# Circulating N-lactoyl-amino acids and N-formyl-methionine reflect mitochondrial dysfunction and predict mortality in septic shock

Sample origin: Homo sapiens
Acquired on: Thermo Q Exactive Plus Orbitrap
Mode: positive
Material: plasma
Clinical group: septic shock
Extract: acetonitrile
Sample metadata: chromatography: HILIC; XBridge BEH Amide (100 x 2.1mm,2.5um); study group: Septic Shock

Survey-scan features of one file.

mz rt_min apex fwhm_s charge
89.035 3.47 5.8e4 15 -
316.113 3.47 5.8e4 6 -
223.071 3.49 2.3e5 10 -
140.034 3.49 1.4e5 10 -
127.073 3.49 1.3e5 8 -
193.061 3.49 1.2e5 8 -
224.128 3.49 1.2e5 13 -
188.092 3.49 8.5e4 32 -
88.063 3.49 7.1e4 24 -
269.149 3.49 7.0e4 11 -
206.102 3.51 2.1e5 10 -
232.027 3.51 1.2e5 12 -
404.300 3.51 1.2e5 11 -
160.133 3.51 8.7e4 17 -
330.227 3.53 1.2e6 17 -
258.170 3.53 6.7e5 20 1
199.082 3.53 5.0e5 18 -
477.150 3.53 2.6e5 16 1
376.096 3.53 2.5e5 12 1
102.128 3.53 2.0e5 6 -
377.145 3.53 1.8e5 10 1
665.245 3.53 1.4e5 6 1
171.088 3.53 1.4e5 11 -
79.228 3.53 1.4e5 17 -
441.129 3.53 1.1e5 20 -
182.052 3.53 9.3e4 10 -
369.129 3.53 7.5e4 16 -
110.071 3.53 7.2e4 17 -
126.066 3.55 6.3e5 9 -
133.032 3.55 4.8e5 11 -
154.072 3.55 3.9e5 11 -
550.137 3.55 3.6e5 9 1
123.066 3.55 2.6e5 10 -
374.105 3.55 2.4e5 10 1
285.026 3.55 1.8e5 11 -
180.048 3.55 1.0e5 9 -
530.104 3.55 9.9e4 7 -
603.292 3.55 9.6e4 5 -
402.285 3.55 8.2e4 14 -
341.044 3.55 7.3e4 20 -
115.021 3.55 6.8e4 18 -
150.112 3.57 6.2e5 7 -
207.049 3.57 2.1e5 10 -
522.141 3.57 1.3e5 17 -
584.258 3.57 1.0e5 9 -
103.021 3.57 8.0e4 12 -
182.067 3.59 1.1e6 10 1
298.114 3.59 6.7e5 10 1
88.076 3.59 4.0e5 98 -
444.148 3.59 3.6e5 19 -
244.093 3.59 2.6e5 10 -
99.044 3.59 1.4e5 13 -
158.117 3.59 1.1e5 11 -
374.253 3.59 1.0e5 13 -
181.045 3.59 9.9e4 9 -
474.321 3.59 9.4e4 9 -
95.024 3.59 8.4e4 12 -
192.069 3.59 7.4e4 9 -
197.128 3.61 4.6e5 11 1
167.091 3.61 4.4e5 10 -
227.175 3.61 3.6e5 7 -
485.268 3.61 2.9e5 6 -
455.094 3.61 2.8e5 6 1
259.103 3.61 2.0e5 8 -
128.045 3.61 1.5e5 17 -
127.075 3.61 1.3e5 6 -
81.033 3.61 1.1e5 17 -
142.061 3.61 9.1e4 32 -
211.118 3.61 7.6e4 10 -
184.118 3.61 7.5e4 7 -
169.133 3.61 7.2e4 10 -
251.114 3.61 6.4e4 8 -
245.095 3.63 2.2e5 17 -
443.057 3.63 1.9e5 6 -
509.335 3.63 1.8e5 6 -
344.243 3.63 1.4e5 11 -
426.031 3.63 1.3e5 6 -
144.102 3.63 6.5e4 8 -
386.199 3.65 1.8e5 7 -
111.044 3.65 1.7e5 17 -
83.049 3.65 1.5e5 11 -
122.035 3.65 1.4e5 12 -
219.076 3.65 1.3e5 18 -
75.044 3.65 1.3e5 6 -
290.142 3.65 1.2e5 6 -
458.347 3.65 1.0e5 6 -
404.118 3.65 1.0e5 7 -
269.104 3.65 7.0e4 6 -
199.144 3.65 7.0e4 18 -
91.054 3.67 9.8e5 5 1
135.030 3.67 8.4e5 9 -
153.054 3.67 7.9e5 9 -
207.113 3.67 6.3e5 10 1
207.149 3.67 5.8e5 6 1
158.154 3.67 5.1e5 5 -
148.043 3.67 4.2e5 7 -
202.053 3.67 4.0e5 11 -
301.139 3.67 3.8e5 11 1
270.100 3.67 3.5e5 7 -
547.304 3.67 3.4e5 6 -
147.065 3.67 3.4e5 13 -
591.200 3.67 3.4e5 8 1
478.197 3.67 3.2e5 10 1
139.063 3.67 2.8e5 8 -
110.035 3.67 2.5e5 10 -
181.038 3.67 2.4e5 20 -
432.310 3.67 2.4e5 5 -
370.063 3.67 2.2e5 9 -
225.123 3.67 2.2e5 6 -
129.055 3.67 1.9e5 14 -
630.420 3.67 1.4e5 6 -
348.078 3.67 1.4e5 7 -
98.060 3.67 1.3e5 22 -
289.041 3.67 1.3e5 20 -
339.047 3.67 1.3e5 16 -
449.337 3.67 1.3e5 5 -
452.044 3.67 1.2e5 13 -
397.044 3.67 1.2e5 22 -
158.081 3.67 1.2e5 18 -
283.007 3.67 1.1e5 8 -
141.999 3.67 1.1e5 11 -
473.068 3.67 1.1e5 5 -
285.005 3.67 1.0e5 8 -
157.072 3.67 9.8e4 13 -
244.131 3.67 7.8e4 6 -
876.070 3.67 7.0e4 18 -
254.102 3.67 6.6e4 8 -
392.050 3.67 5.9e4 13 -
656.069 3.67 5.7e4 18 -
448.050 3.69 1.0e6 17 -
147.076 3.69 1.0e6 7 -
247.108 3.69 9.8e5 6 1
391.053 3.69 8.9e5 19 -
88.087 3.69 8.3e5 6 -
342.044 3.69 8.3e5 20 -
179.040 3.69 7.7e5 20 -
414.300 3.69 7.7e5 6 1
177.043 3.69 7.5e5 22 -
499.056 3.69 7.4e5 10 -
393.050 3.69 7.0e5 20 -
497.059 3.69 6.7e5 10 -
285.047 3.69 6.5e5 20 -
501.053 3.69 6.2e5 11 -
136.076 3.69 5.5e5 6 -
464.191 3.69 5.4e5 7 1
442.059 3.69 5.2e5 17 -
266.115 3.69 4.3e5 6 -
707.075 3.69 4.2e5 19 -
395.047 3.69 4.1e5 20 -
389.056 3.69 4.0e5 20 -
283.050 3.69 3.9e5 20 -
287.044 3.69 3.8e5 20 -
445.595 3.69 3.7e5 13 2
523.138 3.69 3.5e5 5 -
450.047 3.69 3.5e5 20 -
582.175 3.69 3.4e5 5 -
503.050 3.69 3.1e5 10 -
83.060 3.69 2.8e5 25 -
412.305 3.69 2.8e5 5 -
181.072 3.69 2.8e5 12 -
310.128 3.69 2.6e5 9 -
171.076 3.69 2.5e5 6 -
552.059 3.69 2.5e5 20 -
495.062 3.69 2.5e5 10 -
721.054 3.69 2.3e5 19 -
554.056 3.69 2.3e5 14 1
344.041 3.69 2.1e5 19 -
124.039 3.69 1.9e5 20 -
101.071 3.69 1.9e5 9 -
301.060 3.69 1.9e5 6 -
319.165 3.69 1.8e5 9 -
551.061 3.69 1.8e5 14 -
565.148 3.69 1.8e5 5 -
459.252 3.69 1.7e5 6 -
605.061 3.69 1.7e5 6 -
219.113 3.69 1.6e5 5 -
607.058 3.69 1.6e5 12 -
553.058 3.69 1.6e5 20 -
232.043 3.69 1.6e5 22 -
145.032 3.69 1.5e5 17 -
164.056 3.69 1.5e5 9 -
120.081 3.69 1.4e5 6 -
658.066 3.69 1.4e5 10 -
536.133 3.69 1.3e5 6 -
550.062 3.69 1.3e5 23 -
79.006 3.69 1.3e5 20 -
230.046 3.69 1.2e5 19 -
79.450 3.69 1.2e5 20 -
660.063 3.69 1.2e5 19 -
101.048 3.69 1.1e5 8 -
316.096 3.69 1.1e5 11 -
603.064 3.69 1.1e5 7 -
609.055 3.69 1.0e5 8 -
445.053 3.69 1.0e5 8 -
662.059 3.69 9.4e4 22 -
404.101 3.69 9.1e4 7 -
383.330 3.69 8.6e4 11 -
359.258 3.69 8.2e4 5 -
234.040 3.69 8.1e4 19 -
505.047 3.69 8.0e4 11 -
447.050 3.69 7.9e4 18 -
337.050 3.69 7.7e4 17 -
190.144 3.69 7.3e4 13 -
79.672 3.69 7.1e4 18 -
875.070 3.69 6.7e4 20 -
78.784 3.69 6.4e4 20 -
271.226 3.69 6.4e4 16 -
872.076 3.69 6.3e4 24 -
154.050 3.69 6.3e4 20 -
460.171 3.69 6.2e4 17 -
304.129 3.71 1.2e6 5 1
74.096 3.71 9.1e5 7 -
456.332 3.71 5.8e5 6 1
319.129 3.71 5.0e5 6 1
127.050 3.71 3.4e5 14 -
126.022 3.71 2.8e5 9 -
302.102 3.71 2.7e5 6 -
153.041 3.71 2.0e5 11 -
76.039 3.71 2.0e5 14 -
166.086 3.71 1.9e5 8 -
272.186 3.71 1.9e5 9 -
246.124 3.71 1.5e5 11 -
198.043 3.71 1.5e5 6 -
579.164 3.71 1.3e5 5 -
271.205 3.71 1.2e5 8 -
152.049 3.71 1.0e5 10 -
873.074 3.71 9.9e4 19 -
178.032 3.71 9.8e4 11 -
205.064 3.71 9.2e4 5 -
113.071 3.71 8.0e4 69 -
235.107 3.71 8.0e4 8 -
226.055 3.71 7.1e4 10 -
341.086 3.71 6.3e4 8 -
301.118 3.73 6.2e5 15 1
500.285 3.73 3.4e5 11 1
313.085 3.73 2.7e5 6 -
130.065 3.73 2.0e5 12 -
182.081 3.73 1.9e5 11 -
217.107 3.73 1.8e5 7 -
138.055 3.73 1.6e5 14 -
168.032 3.73 1.4e5 6 -
126.012 3.73 1.3e5 6 -
100.052 3.73 1.1e5 9 -
164.037 3.73 9.9e4 13 -
100.039 3.73 9.5e4 22 -
174.076 3.73 9.3e4 14 -
355.070 3.73 9.1e4 11 -
97.065 3.73 7.5e4 19 -
97.076 3.73 6.7e4 6 -
130.055 3.73 6.6e4 6 -
145.069 3.73 6.4e4 17 -
150.037 3.73 6.1e4 7 -
170.117 3.75 9.7e5 5 -
259.049 3.75 8.8e5 5 -
182.048 3.75 6.0e5 5 -
180.048 3.75 5.5e5 7 -
206.085 3.75 5.3e5 5 -
277.085 3.75 5.3e5 5 -
113.060 3.75 4.9e5 5 -
374.107 3.75 4.6e5 11 1
255.097 3.75 4.5e5 6 -
157.061 3.75 4.4e5 6 -
236.095 3.75 3.4e5 5 -
204.087 3.75 3.3e5 8 -
86.060 3.75 3.2e5 8 -
188.074 3.75 3.0e5 5 -
194.045 3.75 2.8e5 10 -
188.128 3.75 2.7e5 5 -
262.111 3.75 2.1e5 6 -
576.109 3.75 2.1e5 6 -
142.123 3.75 2.0e5 5 -
190.107 3.75 2.0e5 9 -
168.065 3.75 1.9e5 6 -
315.232 3.75 1.8e5 7 -
160.097 3.75 1.5e5 8 -
338.126 3.75 1.4e5 6 -
314.084 3.75 1.2e5 6 -
171.101 3.75 1.2e5 5 -
244.100 3.75 1.1e5 5 -
183.065 3.75 1.1e5 8 -
153.091 3.75 1.0e5 7 -
87.092 3.75 9.0e4 6 -
126.055 3.75 8.9e4 15 -
173.081 3.75 8.4e4 9 -
120.011 3.75 8.1e4 28 -
238.107 3.75 8.0e4 5 -
95.086 3.75 7.6e4 22 -
140.045 3.75 5.8e4 11 -
430.295 3.77 1.1e6 6 1
448.305 3.77 9.5e5 6 1
170.970 3.77 6.9e5 8 -
211.071 3.77 5.8e5 10 -
102.066 3.77 5.5e5 9 -
483.342 3.77 4.7e5 6 1
357.074 3.77 4.2e5 6 -
412.284 3.77 3.9e5 6 1
230.102 3.77 3.1e5 6 -
269.190 3.77 3.0e5 6 -
527.049 3.77 3.0e5 6 -
544.310 3.77 2.9e5 19 1
131.058 3.77 2.8e5 8 -
337.175 3.77 2.8e5 9 1
174.112 3.77 2.4e5 6 -
229.155 3.77 2.4e5 6 -
287.200 3.77 2.4e5 6 -
186.076 3.77 1.9e5 17 -
202.028 3.77 1.9e5 7 -
255.215 3.77 1.8e5 8 -
107.086 3.77 1.2e5 11 -
141.066 3.77 1.2e5 24 -
297.221 3.77 1.1e5 5 -
446.594 3.77 1.0e5 7 2
296.070 3.77 1.0e5 5 -
572.119 3.77 7.4e4 10 -
186.944 3.77 7.3e4 6 -
112.076 3.77 6.4e4 18 -
475.171 3.79 7.2e5 19 1
121.028 3.79 5.9e5 7 -
252.125 3.79 5.3e5 7 -
522.154 3.79 4.6e5 7 1
392.101 3.79 4.3e5 6 -
139.050 3.79 3.6e5 11 -
268.075 3.79 3.2e5 8 -
196.060 3.79 2.1e5 6 -
364.196 3.79 1.9e5 7 -
251.128 3.79 1.5e5 10 -
454.316 3.79 1.3e5 6 -
355.147 3.79 1.2e5 5 -
122.024 3.79 1.1e5 8 -
463.171 3.79 9.7e4 7 -
150.112 3.79 9.3e4 5 -
135.117 3.79 9.0e4 8 -
258.081 3.79 8.7e4 5 -
153.127 3.79 8.2e4 6 -
184.060 3.79 8.0e4 11 -
394.172 3.79 7.7e4 7 -
279.159 3.79 6.2e4 30 -
140.034 3.79 6.2e4 11 -
479.229 3.79 5.9e4 5 -
244.065 3.81 8.1e5 6 -
555.310 3.81 4.1e5 7 1
393.223 3.81 3.5e5 8 1
284.146 3.81 3.4e5 13 -
254.220 3.81 3.3e5 8 -
120.044 3.81 3.1e5 6 -
538.149 3.81 3.0e5 7 1
85.028 3.81 2.6e5 10 -
153.029 3.81 2.4e5 7 -
633.255 3.81 2.2e5 7 1
373.112 3.81 2.2e5 5 -
488.298 3.81 2.1e5 7 -
286.140 3.81 1.9e5 8 -
170.056 3.81 1.7e5 8 -
197.056 3.81 1.7e5 8 -
196.046 3.81 1.7e5 5 -
132.102 3.81 1.6e5 8 -
256.224 3.81 1.6e5 10 -
243.069 3.81 1.5e5 7 -
235.098 3.81 1.5e5 6 -
388.074 3.81 1.3e5 14 -
125.035 3.81 1.3e5 7 -
187.096 3.81 1.2e5 10 -
227.039 3.81 9.5e4 6 -
228.929 3.81 8.3e4 5 -
608.190 3.81 8.2e4 6 -
189.069 3.81 6.8e4 8 -
81.070 3.81 6.1e4 16 -
378.177 3.81 5.6e4 8 -
253.109 3.83 8.5e5 5 -
270.135 3.83 6.5e5 5 -
124.087 3.83 5.3e5 51 -
531.310 3.83 4.9e5 6 1
180.102 3.83 3.9e5 12 -
299.139 3.83 3.5e5 13 1
137.071 3.83 3.4e5 41 -
264.054 3.83 2.9e5 6 -
272.070 3.83 2.8e5 8 -
128.071 3.83 2.7e5 11 -
251.075 3.83 2.6e5 8 -
347.221 3.83 2.6e5 5 -
477.150 3.83 2.4e5 10 1
461.155 3.83 2.3e5 13 1
328.212 3.83 2.0e5 17 -
591.164 3.83 1.9e5 8 -
252.113 3.83 1.8e5 5 -
237.043 3.83 1.7e5 5 -
221.092 3.83 1.5e5 7 -
100.022 3.83 1.5e5 6 -
98.071 3.83 1.5e5 16 -
365.232 3.83 1.5e5 5 -
196.083 3.83 1.4e5 7 -
274.118 3.83 1.4e5 5 -
541.264 3.83 1.4e5 5 -
123.055 3.83 1.2e5 34 -
379.064 3.83 1.2e5 6 -
155.070 3.83 1.1e5 13 -
339.152 3.83 9.9e4 12 -
229.118 3.83 9.7e4 6 -
429.128 3.83 9.2e4 7 -
152.043 3.83 8.7e4 7 -
